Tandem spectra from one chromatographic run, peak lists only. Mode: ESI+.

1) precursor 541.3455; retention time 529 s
541.3441 999
133.0850 39
177.1108 36
538.3358 28
166.0887 24
333.1877 24
144.0760 21
539.3372 21
178.1150 18
421.2380 14
377.2127 14

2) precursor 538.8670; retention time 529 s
177.1110 999
166.0887 826
133.0868 629
144.0764 484
333.1856 462
221.1416 404
377.2164 398
289.1585 361
507.2782 333

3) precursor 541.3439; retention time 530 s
541.3436 999
144.0741 45
538.3380 27
166.0890 25
377.2186 23
187.1003 22
289.1606 21
221.1370 20
283.2620 19
539.3396 19
177.1164 18
333.1840 17
538.8335 17
133.0863 17

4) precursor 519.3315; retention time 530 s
519.3313 999
517.3708 207
133.0876 44
333.1847 39
144.0756 30
177.1116 23
474.1820 19
456.1725 18
377.2110 17
516.3226 17
166.0867 17
438.1584 15
421.2389 14

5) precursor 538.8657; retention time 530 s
133.0848 999
177.1097 775
333.1837 712
144.0737 526
525.2848 526
166.0858 456
178.1140 371

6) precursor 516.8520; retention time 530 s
177.1109 999
133.0854 824
333.1924 793
377.2122 577
144.0767 471
166.0898 350
188.1048 247
474.1775 242

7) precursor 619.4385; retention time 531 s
619.4373 999

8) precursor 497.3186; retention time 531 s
497.3177 999
177.1117 51
133.0852 45
333.1831 37
377.2151 35
494.3087 29
144.0794 29
494.8136 27
495.3170 27
166.0909 17
481.2590 17
289.1647 15

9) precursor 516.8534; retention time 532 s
133.0858 999
333.1891 832
166.0909 581
144.0746 515
188.1008 484
177.1119 474

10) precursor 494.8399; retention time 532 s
133.0840 999
177.1114 676
166.0912 560
333.1869 558
144.0766 514
377.2142 479
481.2620 327
289.1603 315
188.1043 292
419.2193 258
217.1119 248
221.1385 238

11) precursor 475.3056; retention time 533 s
475.3049 999
473.3418 143
133.0843 60
282.2770 43
144.0767 38
377.2158 37
472.7994 34
333.1874 31
472.2965 25
188.1043 20
221.1388 19
375.1966 19
166.0857 18
399.3040 18
102.0652 17

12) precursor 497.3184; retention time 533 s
497.3178 999
494.8098 58
133.0857 52
333.1880 34
177.1120 33
144.0766 25
221.1375 24

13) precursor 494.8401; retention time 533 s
133.0860 999
177.1142 816
377.2118 509
144.0780 483
437.2338 483
333.1868 476
481.2645 439

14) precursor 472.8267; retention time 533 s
133.0848 999
333.1866 872
144.0750 856
377.2129 685
177.1124 612
311.2921 506
282.2783 454
419.2238 366
378.2253 309
233.0749 293
375.1978 275

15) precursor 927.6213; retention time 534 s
927.6212 999

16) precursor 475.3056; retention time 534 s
475.3057 999
473.3422 161
133.0852 70
311.2910 47
399.3043 45
472.2965 38
333.1921 36
289.1632 34
451.1917 33
282.2771 32
144.0770 31
472.7966 30
177.1090 29
437.2354 27

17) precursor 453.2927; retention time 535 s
453.2921 999
144.0722 44
133.0854 36
177.1108 24
450.2879 23
450.7862 22
289.1606 22
333.1894 21

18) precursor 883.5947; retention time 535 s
883.5961 999
133.0857 18

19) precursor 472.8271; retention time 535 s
311.2950 999
177.1120 740
289.1617 661
144.0752 621
133.0860 497
377.2155 478

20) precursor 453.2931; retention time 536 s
453.2935 999
450.7894 68
133.0854 53
177.1128 44
450.2782 33
437.2305 33

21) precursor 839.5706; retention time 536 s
839.5709 999

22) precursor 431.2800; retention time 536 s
431.2798 999
429.3182 174
311.2924 116
133.0868 75
429.2772 70
428.2727 64
312.2975 54
339.3259 47

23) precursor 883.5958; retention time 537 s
883.5978 999

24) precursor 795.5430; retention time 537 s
795.5443 999
177.1094 6
793.5397 6

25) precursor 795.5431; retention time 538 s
795.5439 999
133.0840 5

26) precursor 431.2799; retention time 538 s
431.2805 999
311.2944 313
429.3165 283
428.7705 94
177.1073 92

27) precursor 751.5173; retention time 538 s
751.5184 999
750.5576 8

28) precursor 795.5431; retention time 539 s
795.5432 999

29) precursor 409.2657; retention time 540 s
409.2661 999

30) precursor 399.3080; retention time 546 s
399.3076 999
311.2936 215
312.2947 74

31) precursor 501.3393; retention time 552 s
501.3382 999
443.3340 108
444.3397 58
415.1850 42
283.2649 26
397.1658 24

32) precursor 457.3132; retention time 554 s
457.3138 999
339.3252 314
399.3066 129
340.3291 124
400.3115 33

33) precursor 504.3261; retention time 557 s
504.3251 999
133.0848 57
415.1848 56
177.1096 56
144.0726 47
501.3391 47
502.3441 46
501.8102 45
311.2948 44
377.2155 43

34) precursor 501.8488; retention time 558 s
311.2969 999
177.1122 545
359.2428 486

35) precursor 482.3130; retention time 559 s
482.3121 999
133.0863 62
144.0744 54

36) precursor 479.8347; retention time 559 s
166.0865 999
133.0848 989
164.9826 838
177.1117 818
160.9750 757
377.2105 686
333.1862 626

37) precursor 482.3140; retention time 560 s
482.3134 999
162.9885 97
365.3428 56
133.0834 55

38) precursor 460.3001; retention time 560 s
460.2990 999
339.3254 355
311.2930 232
421.1986 114
439.2041 105
458.4230 91
458.3094 89
359.2417 85
315.2187 74

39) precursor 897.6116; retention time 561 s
897.6135 999
427.2058 28

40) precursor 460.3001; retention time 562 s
460.3008 999
311.2932 330
339.3253 93
340.3269 71
177.1126 70
457.3147 56
359.2448 53
133.0833 52

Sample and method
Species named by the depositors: Homo sapiens
Acquired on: maXis
Material: child mattress dust
Health: asthma
Project: Mattress Dust
MassIVE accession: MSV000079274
